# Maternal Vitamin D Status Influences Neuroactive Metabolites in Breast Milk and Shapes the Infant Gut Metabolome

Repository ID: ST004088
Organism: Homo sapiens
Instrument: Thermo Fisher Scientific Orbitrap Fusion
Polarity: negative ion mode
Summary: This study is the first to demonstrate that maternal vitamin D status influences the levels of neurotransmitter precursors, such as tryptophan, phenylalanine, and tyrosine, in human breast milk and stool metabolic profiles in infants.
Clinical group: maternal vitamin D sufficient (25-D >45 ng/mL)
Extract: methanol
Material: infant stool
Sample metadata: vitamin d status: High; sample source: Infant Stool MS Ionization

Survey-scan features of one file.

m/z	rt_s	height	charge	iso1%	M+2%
440.8817	100	4.8e4	1	31	40
227.9668	100	2.8e4	-	-	-
508.8693	100	1.9e4	1	38	40
145.0506	101	3.5e4	-	-	-
117.0192	102	6.2e4	-	-	-
310.9273	102	9.2e4	-	-	-
312.9250	102	2.4e4	-	-	-
328.8988	103	3.0e4	-	-	-
326.9011	103	1.1e5	-	-	-
378.9145	103	5.9e4	1	17	-
117.0192	103	5.8e4	-	-	-
410.8627	104	1.1e5	1	13	28
478.8502	104	4.3e4	1	16	30
494.8247	104	2.8e4	-	-	-
426.8387	104	2.8e4	-	-	-
562.8113	104	2.8e4	1	23	42
462.8762	104	2.8e4	1	23	26
546.8379	104	2.4e4	-	-	-
342.8771	104	2.2e4	-	-	-
578.7859	104	1.9e4	-	-	-
212.9210	106	6.6e4	-	-	-
616.7534	106	3.4e4	-	-	-
156.9755	106	3.2e4	-	-	-
518.8168	106	2.4e4	-	-	-
350.8935	106	2.3e4	-	-	-
548.7666	106	3.1e4	-	-	-
584.8055	106	2.9e4	-	-	-
471.8363	106	2.8e4	-	-	-
172.9494	106	2.7e4	-	-	-
464.8049	107	5.8e4	1	7	33
382.8415	107	3.7e4	-	-	-
450.8292	107	3.1e4	-	-	-
131.0825	107	1.7e4	-	-	-
432.8570	107	1.0e5	-	-	-
516.8186	107	7.8e4	-	-	-
248.9605	107	4.9e4	-	-	-
121.0294	107	4.2e4	-	-	-
600.7795	107	3.6e4	1	10	34
145.0506	107	3.6e4	-	-	-
278.8927	107	3.1e4	-	-	-
241.0919	107	3.1e4	1	11	-
238.0236	107	2.6e4	-	-	-
434.8551	107	2.2e4	-	-	-
487.8103	107	2.1e4	-	-	-
448.8310	108	1.1e5	-	-	-
196.9470	108	1.0e5	-	-	-
532.7926	108	7.3e4	1	10	40
180.9731	108	5.8e4	-	-	-
500.8447	108	5.3e4	-	-	-
130.9576	108	4.8e4	-	-	-
222.0496	108	4.2e4	-	-	-
416.8830	108	4.0e4	-	-	-
358.8509	108	2.4e4	-	-	-
325.0529	108	1.8e4	-	-	-
409.0143	108	1.8e4	-	-	-
403.8486	109	5.1e4	-	-	-
332.9216	109	4.9e4	-	-	-
257.0659	109	3.6e4	-	-	-
456.8676	109	1.8e4	-	-	-
387.8746	110	4.5e4	-	-	-
145.0506	110	3.7e4	-	-	-
200.8900	110	2.0e4	-	-	-
341.0267	110	1.9e4	-	-	-
159.0775	111	5.0e4	-	-	-
121.0294	111	4.4e4	-	-	-
344.8900	111	2.6e4	-	-	-
200.9654	112	8.7e4	1	5	-
117.0192	112	6.0e4	-	-	-
126.9439	112	2.8e4	-	-	-
194.1034	113	4.2e4	-	-	-
117.9286	113	4.5e4	-	-	-
145.0506	114	4.0e4	-	-	-
146.0458	114	3.8e4	-	-	-
162.9824	114	3.5e4	-	-	-
328.9162	114	2.7e4	-	-	-
202.0715	114	2.0e4	-	-	-
117.0192	115	6.1e4	-	-	-
117.9286	115	5.4e4	1	9	-
104.0352	116	5.5e4	-	-	-
243.0389	116	5.3e4	-	-	-
187.9967	116	4.4e4	-	-	-
144.0666	116	7.0e4	-	-	-
121.0294	116	4.8e4	-	-	-
172.0227	117	5.3e4	-	-	-
202.0125	117	7.1e4	-	-	-
186.0384	118	4.6e4	-	-	-
233.9707	118	3.4e4	-	-	-
267.9632	118	2.2e4	-	-	-
251.9893	118	2.1e4	-	-	-
117.0192	119	6.2e4	-	-	-
341.9899	119	4.7e4	-	-	-
232.9026	119	2.0e4	-	-	-
221.0602	119	4.1e4	1	9	-
326.0161	119	3.1e4	-	-	-
113.0243	119	2.9e4	-	-	-
289.1154	119	1.8e4	-	-	-
124.0073	119	6.0e4	-	-	-
277.9730	120	4.9e4	-	-	-
230.0072	120	2.2e4	-	-	-
289.0444	120	2.1e4	-	-	-
253.0323	120	2.0e4	-	-	-
127.0512	120	1.9e4	-	-	-
303.9998	120	1.8e4	-	-	-
104.0352	120	1.2e5	1	3	-
235.0758	120	4.2e4	1	13	-
102.0559	120	4.0e4	-	-	-
239.0166	120	3.9e4	-	-	-
214.0333	120	3.0e4	-	-	-
168.0278	120	2.7e4	-	-	-
130.0509	121	3.2e4	-	-	-
321.0150	121	2.0e4	-	-	-
143.0350	121	9.1e4	-	-	-
309.0229	121	3.3e4	-	-	-
317.0390	121	2.7e4	-	-	-
331.0547	122	3.6e4	1	15	-
323.9783	122	3.5e4	-	-	-
145.0506	122	3.4e4	-	-	-
315.0809	122	2.5e4	-	-	-
245.9708	122	2.1e4	-	-	-
443.0378	122	1.9e4	-	-	-
351.0254	122	1.8e4	-	-	-
260.0248	122	8.5e4	-	-	-
113.0243	122	8.2e4	-	-	-
364.0648	122	2.0e4	-	-	-
301.0652	122	1.8e4	-	-	-
102.0560	123	5.6e4	1	8	-
260.0331	124	2.7e4	-	-	-
146.0493	124	2.6e4	-	-	-
331.9946	124	2.2e4	-	-	-
346.0101	124	2.0e4	-	-	-
101.0243	125	1.0e5	-	-	-
177.0405	125	6.5e4	-	-	-
102.0559	125	6.3e4	-	-	-
259.0323	125	1.2e5	-	-	-
269.0515	125	1.1e5	-	-	-
310.1255	125	7.4e4	1	15	-
262.1045	125	5.3e4	-	-	-
379.0204	125	4.4e4	-	-	-
256.1304	125	3.7e4	-	-	-
164.0387	125	3.2e4	-	-	-
174.0884	125	2.5e4	-	-	-
130.0622	125	1.9e4	-	-	-
325.1250	126	9.7e4	-	-	-
438.0921	126	2.4e4	-	-	-
115.0036	126	2.2e4	-	-	-
102.0559	127	6.0e4	-	-	-
217.0298	127	2.8e4	-	-	-
215.0328	127	8.6e4	-	-	-
312.0935	128	5.4e4	-	-	-
181.0603	128	3.6e4	1	12	-
310.1143	128	3.3e4	-	-	-
175.0248	128	2.7e4	-	-	-
267.0359	128	2.6e4	-	-	-
304.0707	128	2.6e4	-	-	-
436.1936	128	2.1e4	1	21	-
313.0412	128	1.9e4	-	-	-
177.0405	128	7.7e4	1	7	-
344.1017	128	5.5e4	1	18	-
481.1869	128	4.0e4	-	-	-
221.0303	128	3.6e4	-	-	-
131.0350	129	9.6e4	-	-	-
227.0772	130	3.1e4	-	-	-
129.0557	130	7.1e4	-	-	-
102.0560	131	5.1e4	-	-	-
124.0073	131	1.2e5	-	-	-
412.0308	131	9.6e4	1	13	-
359.1192	131	7.7e4	1	16	-
488.1622	131	6.2e4	1	16	-
431.1041	131	3.1e4	1	20	-
442.1677	131	2.1e4	-	-	-
125.0244	131	1.9e4	-	-	-
340.1439	131	1.8e4	-	-	-
474.1465	132	2.8e4	1	24	-
225.0550	132	2.1e4	-	-	-
131.0349	133	9.4e4	1	6	-
341.1085	133	8.1e4	1	17	-
195.0510	134	9.7e4	-	-	-
112.9855	134	3.8e4	-	-	-
151.0612	134	1.9e4	-	-	-
134.0472	134	1.9e4	-	-	-
117.0192	134	6.2e4	-	-	-
179.0608	134	1.8e4	-	-	-
353.1562	135	1.8e4	-	-	-
479.1189	136	6.6e4	-	-	-
117.9286	136	5.0e4	-	-	-
345.0970	136	2.9e4	-	-	-
256.0595	137	1.1e5	-	-	-
264.0726	137	6.9e4	1	11	20
414.1252	137	6.7e4	1	14	-
165.0405	137	5.5e4	-	-	-
388.1176	137	4.7e4	1	21	-
142.0509	137	3.3e4	-	-	-
441.1725	137	2.2e4	1	18	-
400.1458	137	2.1e4	-	-	-
221.0860	138	7.4e4	1	14	-
453.0575	138	3.7e4	1	18	-
305.0989	138	3.4e4	-	-	-
549.1675	138	3.2e4	1	23	-
365.0047	138	2.1e4	-	-	-
366.1515	138	2.0e4	-	-	-
